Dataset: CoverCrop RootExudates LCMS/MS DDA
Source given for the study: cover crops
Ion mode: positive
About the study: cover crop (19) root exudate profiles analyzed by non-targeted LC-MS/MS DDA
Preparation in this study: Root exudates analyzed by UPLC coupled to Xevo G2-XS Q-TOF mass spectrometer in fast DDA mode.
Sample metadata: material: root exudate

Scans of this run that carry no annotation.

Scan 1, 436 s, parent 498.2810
480.301 100
371.225 33
481.296 33
371.211 17
462.380 6
453.209 5
205.074 5
287.246 5
453.320 4
392.152 4
285.146 3
477.266 3
377.157 3
180.089 3
481.251 3
462.252 2
233.103 2
466.117 2
375.188 2
436.188 2
425.266 2
424.039 2
450.242 2
381.160 2
397.087 2
422.294 2

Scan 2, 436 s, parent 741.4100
741.415 100
654.394 11
724.444 6
722.802 5
438.217 3
249.189 3
393.165 3
674.323 3
637.212 3
602.387 3
405.963 3
601.172 3
709.729 3
375.273 2
448.495 2
573.370 2
521.338 2
692.468 2
356.234 2
427.256 2
559.747 2
705.455 2
727.545 2
359.173 2
352.156 2
707.309 2
271.157 2
606.719 2
221.186 2
410.833 2
413.171 2
716.297 2
675.116 2
689.141 2
703.640 2
259.114 2

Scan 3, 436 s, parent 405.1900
364.186 100
365.195 39
99.054 38
387.267 35
364.205 24
91.057 21
105.069 20
209.095 17
388.281 17
187.110 15
272.174 14
134.057 13
347.182 13
347.214 13
109.109 12
173.053 12
199.141 12
347.197 12
298.144 12
107.083 12
267.123 12
152.077 11
275.048 11
301.177 11
191.070 11
161.095 11
124.091 10
187.160 10
257.196 10
262.178 10
285.179 10
388.263 10
197.079 9
268.124 9
200.157 9
343.253 9

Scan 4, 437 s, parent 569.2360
265.103 100
543.241 84
173.056 83
369.156 64
441.211 55
339.370 53
99.046 39
207.065 39
469.338 36
548.773 36
205.162 36
440.109 35
177.127 31
215.149 30
112.110 29
547.884 27
157.057 27
363.263 27
375.291 27
409.156 26
528.765 26
138.120 24
531.282 23
451.344 23
175.150 22
333.249 22
459.144 22
133.098 21
149.023 21
279.161 21
295.094 21
320.128 21
531.333 21
558.321 21
255.200 21
502.172 21

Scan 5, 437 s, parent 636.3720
152.076 100
134.061 96
152.067 63
119.091 15
467.317 15
153.073 14
495.729 13
407.308 10
249.194 10
381.196 9
173.060 8
618.339 8
572.340 7
187.152 7
485.331 7
135.063 6
500.267 6
280.148 6
469.347 6
286.146 5
473.207 5
573.313 5
171.121 5
275.167 5
317.040 5
431.148 5
600.215 5
106.062 5
301.084 5
393.223 5
450.305 5
336.090 4
619.208 4
619.266 4
370.190 4
134.096 4

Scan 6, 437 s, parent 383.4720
342.212 100
343.222 67
343.164 27
343.178 26
343.150 16
81.070 13
179.078 12
281.186 12
343.257 11
231.104 10
305.089 10
343.119 10
366.200 9
241.118 9
341.210 9
72.087 8
157.101 8
344.220 8
100.086 8
228.854 8
214.195 8
253.169 8
109.104 7
151.005 7
223.144 7
69.069 6
278.136 6
136.115 6
233.145 6
276.135 6
278.157 6
235.164 6
282.183 6
349.192 6
110.064 6
119.083 6

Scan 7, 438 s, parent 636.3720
152.071 100
134.062 67
636.365 26
596.087 9
153.073 8
91.053 7
357.171 7
174.031 7
468.321 7
277.166 6
439.319 6
249.182 6
344.193 6
485.332 6
467.324 6
166.098 5
344.094 5
165.092 5
259.176 4
343.076 4
611.326 4
170.057 4
112.112 4
295.167 4
307.222 4
318.090 4
322.137 4
482.733 4
178.010 4
377.212 4
405.158 4
548.239 3
579.790 3
601.267 3
243.041 3
305.045 3

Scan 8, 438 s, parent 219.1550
204.082 100
163.119 91
128.060 84
161.124 74
191.161 68
117.070 55
201.043 52
105.066 49
107.088 39
204.095 39
158.091 36
178.129 36
133.101 34
173.138 34
191.141 34
140.838 32
159.120 32
175.124 32
163.134 31
164.139 31
174.060 31
191.082 31
135.078 30
143.087 30
161.102 30
80.007 29
157.094 29
175.993 29
91.057 27
118.918 27
120.066 27
131.086 27
174.140 27
178.073 27
202.075 27
176.126 26

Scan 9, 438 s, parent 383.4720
342.216 100
342.202 44
343.231 27
343.150 27
343.199 19
121.068 18
343.217 17
140.155 12
365.172 12
131.087 12
215.078 12
203.152 11
123.086 10
292.224 10
365.121 10
343.177 10
145.100 10
343.251 10
348.192 10
117.071 9
249.147 9
90.097 9
224.994 8
107.060 7
341.214 7
265.153 7
367.214 7
201.128 6
253.162 6
195.090 6
207.144 6
212.177 6
325.163 6
355.138 6
206.124 6
209.131 6

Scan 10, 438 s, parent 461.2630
461.263 100
407.261 92
283.169 59
403.210 28
408.270 26
403.183 20
147.116 18
443.272 17
443.289 17
350.225 17
357.143 16
425.269 16
173.137 16
402.139 16
313.217 16
161.135 15
407.279 15
379.261 14
301.181 13
105.072 13
113.060 13
297.185 12
426.260 12
189.026 12
301.113 12
309.190 12
265.157 12
187.112 11
405.246 11
285.197 11
287.196 10
413.274 10
313.234 10
107.085 10
421.196 10
173.098 9

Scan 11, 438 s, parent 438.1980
394.202 100
199.119 17
192.031 17
378.324 15
421.259 14
421.282 14
409.192 13
395.210 13
185.091 12
187.150 12
218.079 12
403.241 11
319.097 11
403.307 11
189.171 11
383.153 11
139.114 10
361.231 10
395.303 9
434.689 9
207.114 9
225.096 9
306.250 9
149.029 9
189.040 9
192.020 9
420.341 9
152.139 8
327.086 8
380.264 8
129.020 8
211.144 8
281.183 8
291.168 8
301.144 8
374.685 8

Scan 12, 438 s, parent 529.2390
488.232 100
434.206 97
486.208 50
249.154 37
429.236 37
124.086 33
431.354 33
487.175 32
403.185 30
284.137 29
512.243 29
427.278 27
261.136 25
328.748 25
396.983 24
249.132 23
451.097 22
133.089 22
166.123 22
265.165 22
327.160 21
443.735 21
527.481 21
216.184 20
226.056 20
244.105 20
265.120 20
281.165 20
305.156 20
332.208 20
338.164 20
395.345 19
439.280 19
443.158 19
149.021 18
283.117 18

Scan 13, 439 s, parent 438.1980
394.201 100
398.203 16
295.221 11
166.052 11
396.146 11
91.049 10
284.251 9
395.211 8
304.052 8
305.214 7
402.153 7
398.259 7
295.134 7
189.097 6
261.024 6
117.070 6
274.289 6
409.278 6
173.082 6
361.119 6
381.187 6
133.101 6
189.165 6
178.128 5
245.113 5
321.264 5
173.133 5
311.117 5
339.260 5
409.307 5
421.239 5
135.117 5
222.995 5
253.154 5
262.089 5
339.195 5

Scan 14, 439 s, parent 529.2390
512.294 100
489.125 95
351.184 92
212.079 88
455.733 83
503.210 81
431.315 80
343.150 78
403.193 78
485.282 68
511.223 64
412.259 63
468.154 63
378.213 58
208.072 56
221.103 56
305.156 56
147.078 54
471.099 51
498.316 51
234.114 46
252.177 46
351.239 46
489.188 46
288.125 44
374.272 44
392.695 44
520.149 44
159.110 42
341.194 42
489.284 42
89.017 41
119.089 41
181.051 41
197.164 41
393.177 41

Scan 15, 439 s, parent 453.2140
412.180 100
369.208 78
335.163 67
283.183 63
436.290 63
367.081 62
321.163 58
436.108 57
139.078 51
309.187 47
121.099 44
363.224 42
320.157 41
163.124 40
389.293 37
289.208 36
367.179 36
87.051 35
223.160 34
183.114 33
313.187 33
381.189 33
353.153 31
97.058 29
156.065 29
181.080 29
181.159 29
187.109 29
217.105 29
263.140 29
124.110 27
187.085 27
251.189 27
278.062 27
315.170 27
369.194 27

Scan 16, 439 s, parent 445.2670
267.172 100
409.268 96
285.184 91
147.126 77
427.267 70
427.283 60
285.197 55
157.096 53
143.113 52
300.094 51
279.210 49
386.308 42
297.224 41
391.266 41
348.236 37
404.213 37
242.167 36
163.110 35
286.193 34
112.115 33
113.055 31
209.092 31
336.699 31
131.075 30
410.282 29
364.054 28
176.125 28
173.097 27
238.169 27
399.125 27
410.207 26
383.272 25
93.068 24
161.104 24
357.262 24
395.235 24

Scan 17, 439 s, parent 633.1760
478.138 100
615.152 40
496.137 40
365.125 31
263.180 28
548.095 27
513.149 26
536.231 25
318.075 23
347.070 23
603.313 22
522.273 20
410.193 19
592.220 19
193.057 19
431.252 19
468.152 19
611.591 19
592.276 18
605.292 18
324.030 17
401.294 17
411.290 17
506.269 17
549.319 16
437.233 16
300.139 15
587.270 15
300.050 15
495.204 15
551.369 15
624.337 15
282.211 14
623.245 14
169.075 14

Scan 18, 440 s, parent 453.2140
436.311 100
210.045 76
381.154 71
361.701 62
410.198 62
396.181 56
412.270 55
413.275 53
393.219 52
257.116 52
335.162 51
220.111 47
327.199 44
395.180 44
436.220 39
197.082 38
218.057 37
225.191 37
301.178 35
131.088 34
113.056 33
169.079 33
167.121 32
173.138 32
394.195 30
257.125 30
267.144 30
394.141 30
322.151 29
412.172 29
143.098 28
112.113 27
347.286 27
109.107 26
270.125 26
328.203 26

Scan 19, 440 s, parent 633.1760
365.121 100
397.133 62
136.039 48
615.362 48
91.070 46
463.274 46
593.228 45
439.219 44
479.239 40
152.069 40
532.263 38
434.145 37
187.148 36
347.118 34
173.128 33
317.201 33
610.805 33
604.325 33
495.734 32
315.096 32
454.002 32
315.107 31
453.320 31
349.215 29
357.161 29
367.271 29
406.821 29
551.236 28
553.198 28
446.250 27
558.781 27
271.205 26
313.170 26
390.200 25
419.292 25
149.024 25

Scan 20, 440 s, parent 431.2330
271.206 100
253.194 32
253.206 17
413.294 9
157.103 8
272.210 7
254.197 7
413.310 6
195.142 6
171.121 6
121.100 5
195.118 5
371.241 5
373.215 5
149.021 5
251.181 4
414.301 4
185.129 4
267.190 4
272.222 4
386.230 4
135.130 4
406.347 4
302.209 4
195.149 4
147.118 4
249.175 4
355.275 3
109.107 3
197.139 3
395.300 3
201.128 3
359.273 3
243.094 3
155.074 3
85.072 3

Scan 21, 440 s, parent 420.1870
144.110 100
277.145 88
144.101 83
359.266 56
112.110 51
291.213 48
133.104 46
213.055 42
113.113 36
283.173 36
309.235 36
112.118 34
403.337 33
342.231 32
290.212 30
302.046 28
379.167 28
81.075 27
173.137 26
381.196 26
363.230 25
340.696 25
163.036 24
281.096 24
383.239 24
361.177 23
389.124 23
402.272 23
403.256 23
137.098 22
147.113 22
206.107 22
233.142 22
255.207 22
192.109 21
350.204 21

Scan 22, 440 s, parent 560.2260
560.232 100
265.102 28
265.120 19
393.171 14
296.154 11
293.206 10
207.064 9
336.172 9
418.331 9
467.055 9
160.088 9
296.137 8
127.037 8
338.011 8
237.242 7
531.286 7
207.079 7
354.660 7
373.208 7
411.287 7
333.103 6
183.101 6
489.268 6
412.170 6
174.030 6
321.227 6
436.212 6
356.913 5
411.915 5
87.047 5
429.131 5
550.127 5
408.056 5
497.235 5
557.328 5
179.147 5

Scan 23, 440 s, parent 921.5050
921.495 100
727.708 10
134.058 5
769.279 5
909.479 4
509.203 4
875.439 4
508.137 4
509.275 4
698.418 3
724.905 3
614.910 3
760.201 3
538.269 3
887.326 3
904.500 3
271.084 3
436.232 2
283.169 2
436.216 2
439.332 2
446.300 2
476.156 2
509.299 2
297.227 2
737.809 2
741.838 2
749.756 2
483.291 2
675.273 2
859.752 2
867.398 2
436.202 2
437.219 2
532.256 2
598.037 2

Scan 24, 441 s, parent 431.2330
271.205 100
253.195 62
413.300 27
413.321 21
272.206 13
157.102 11
157.108 11
159.121 10
254.196 10
374.195 8
254.208 8
119.088 7
261.079 7
247.125 7
133.105 6
225.157 6
185.134 6
121.101 5
166.965 5
273.179 5
201.171 5
175.109 5
85.066 4
105.065 4
133.095 4
95.080 4
183.113 4
369.149 4
163.111 4
197.130 4
212.152 4
238.171 4
371.276 4
145.089 4
331.225 4
272.223 4

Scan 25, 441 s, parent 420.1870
112.111 100
110.080 80
174.023 50
257.156 50
136.930 49
379.196 47
147.046 45
199.146 44
338.089 44
334.142 41
107.086 36
374.234 36
336.025 35
334.187 34
403.210 33
294.171 30
402.215 30
238.128 28
358.241 28
361.218 28
400.184 28
147.120 27
223.108 27
123.108 26
260.212 26
274.168 26
146.106 25
297.192 25
325.162 25
380.199 25
187.152 24
218.089 24
259.094 24
280.004 24
344.206 24
179.070 23

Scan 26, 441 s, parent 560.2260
265.101 100
542.335 69
313.113 62
408.690 62
277.119 49
461.161 49
338.130 47
487.055 47
531.270 47
247.111 46
497.153 45
502.198 44
519.179 44
473.728 43
297.202 42
417.253 41
501.261 41
190.098 38
198.146 37
297.118 37
380.206 37
409.121 37
136.093 36
388.220 34
434.072 34
387.231 33
251.121 32
321.137 32
443.229 32
542.399 32
542.238 30
140.036 29
323.189 29
331.733 29
333.043 29
393.191 29

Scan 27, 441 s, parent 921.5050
509.293 100
880.351 80
716.362 64
510.156 60
859.367 51
877.961 49
468.345 47
510.116 45
885.217 41
565.775 40
344.265 39
751.042 34
459.078 32
223.175 31
447.253 31
566.643 31
767.830 31
153.071 30
337.965 30
575.359 30
842.375 30
517.231 29
636.967 29
876.201 29
886.346 29
394.173 28
486.223 28
890.426 26
149.092 25
152.064 25
509.228 25
636.847 25
780.148 25
904.335 25
486.359 24
551.796 24

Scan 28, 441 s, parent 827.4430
414.226 100
396.216 32
352.189 32
324.195 29
415.229 20
378.206 6
397.219 5
208.099 5
353.194 4
325.201 4

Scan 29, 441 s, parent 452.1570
433.200 100
382.676 26
424.188 9
411.197 9
411.181 7
232.104 6
410.208 5
381.180 5
424.206 4
433.702 4
246.171 3
402.174 3
410.191 3
109.102 3
388.182 3
209.128 3
133.108 3
69.035 3
402.187 2
402.687 2
369.660 2
100.051 2
287.204 2
373.667 2

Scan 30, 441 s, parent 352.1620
282.186 100
162.056 54
105.070 16
296.204 15
148.075 11
161.130 7
283.184 7
283.197 6
163.062 4
120.042 4
136.078 4
162.095 4
297.199 3
121.063 3
310.218 3
162.088 3
324.193 3
161.141 3
94.063 2

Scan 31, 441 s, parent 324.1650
282.185 100
162.056 24
283.188 14
148.076 10
120.044 8
105.070 8
162.091 6
237.165 3
296.204 3
161.130 2
119.085 2
94.065 2

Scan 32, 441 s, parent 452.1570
433.200 100
382.669 18
382.685 12
424.190 8
411.184 7
381.169 4
402.690 4
410.188 4
452.163 3
371.172 3
373.671 3
389.679 3
435.288 3
378.652 3
401.682 3
309.164 2
105.064 2
369.162 2
410.209 2
433.704 2
360.664 2
389.194 2

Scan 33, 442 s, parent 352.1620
282.185 100
162.055 45
105.071 16
283.190 14
162.092 12
148.075 11
296.203 9
161.130 7
161.139 5
120.045 5
201.168 4
121.067 4
229.160 3
136.079 3
310.214 3
324.201 3
237.169 2
164.070 2

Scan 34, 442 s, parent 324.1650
282.185 100
162.054 19
283.190 12
148.075 8
120.044 7
162.091 6
162.062 5
105.071 5
237.165 2
296.200 2
174.091 2
161.131 2

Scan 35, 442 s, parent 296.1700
148.076 100
162.089 35
278.192 22
105.068 21
105.074 17
195.115 15
94.067 13
161.131 12
119.086 9
157.093 9
91.057 9
169.106 8
253.178 8
149.081 8
143.089 8
181.103 8
93.067 8
238.160 8
79.053 8
196.114 8
209.128 7
224.141 7
162.100 7
136.077 7
188.114 7
133.103 7
146.100 7
212.152 6
214.125 6
135.081 5
172.121 5
144.082 5
281.188 5
160.008 5
280.169 5
120.077 5

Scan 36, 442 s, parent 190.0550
148.080 100
103.054 85
148.072 77
105.073 26
77.043 24
104.061 23
120.081 22
118.064 22
105.066 21
117.070 19
163.054 17
173.064 16
91.057 16
106.075 14
117.077 14
130.065 13
131.047 13
149.066 12
78.050 12
165.065 11
79.052 11
129.055 11
146.095 11
147.066 10
164.066 9
121.064 9
142.035 9
163.059 8
80.063 8
120.092 7
128.054 7
175.112 7
79.058 7
119.075 7
128.049 7
161.112 7

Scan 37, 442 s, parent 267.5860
238.158 100
224.153 75
160.080 58
210.127 54
225.160 54
186.135 39
199.135 37
225.174 37
159.008 34
110.023 33
182.100 33
182.088 32
121.104 30
222.137 30
196.112 29
239.163 29
195.120 28
125.053 27
144.093 27
226.158 27
157.176 26
121.028 25
234.167 24
125.001 22
173.130 20
179.044 20
211.149 20
143.086 19
253.193 19
159.123 18
167.064 18
185.101 18
185.119 18
211.131 18
250.175 18
65.030 18

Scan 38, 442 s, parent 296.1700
148.076 100
105.070 77
162.091 58
148.084 40
94.066 27
254.193 24
253.185 22
119.083 22
136.124 21
120.085 15
146.015 15
160.005 14
278.193 14
105.077 13
181.107 11
200.112 11
136.082 11
237.167 11
237.127 11
144.085 11
212.145 10
95.083 10
131.086 10
210.127 10
185.126 10
109.103 9
170.094 9
103.054 9
177.053 9
181.100 9
153.073 9
199.110 8
253.174 8
117.071 8
107.087 8
122.106 8

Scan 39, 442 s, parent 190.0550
148.079 100
105.071 57
103.056 45
147.070 24
103.062 19
129.067 16
149.087 15
120.082 13
163.051 13
91.004 11
118.067 9
165.071 8
129.076 7
78.045 6
147.110 6
106.079 6
149.119 6
77.039 6
91.057 6
80.943 5
80.051 5
130.064 5
130.071 5
174.128 5
149.034 4
172.085 4
173.133 4
115.031 4
149.053 4
188.060 4
79.053 4
121.075 4
135.115 4
149.079 4
91.052 4
145.067 4

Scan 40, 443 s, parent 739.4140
721.417 100
739.422 65
253.195 43
579.314 41
271.207 22
722.409 20
722.439 20
580.320 19
129.058 18
147.066 16
395.293 13
663.381 13
413.312 10
593.377 7
143.107 7
663.360 7
664.380 7
414.305 6
396.303 6
580.340 6
663.398 6
291.112 5
254.196 5
594.372 4
129.048 4
85.034 4
575.354 4
436.206 4
86.034 4
617.361 3
723.464 3
103.034 3
171.120 3
183.139 3
307.212 3
295.221 3
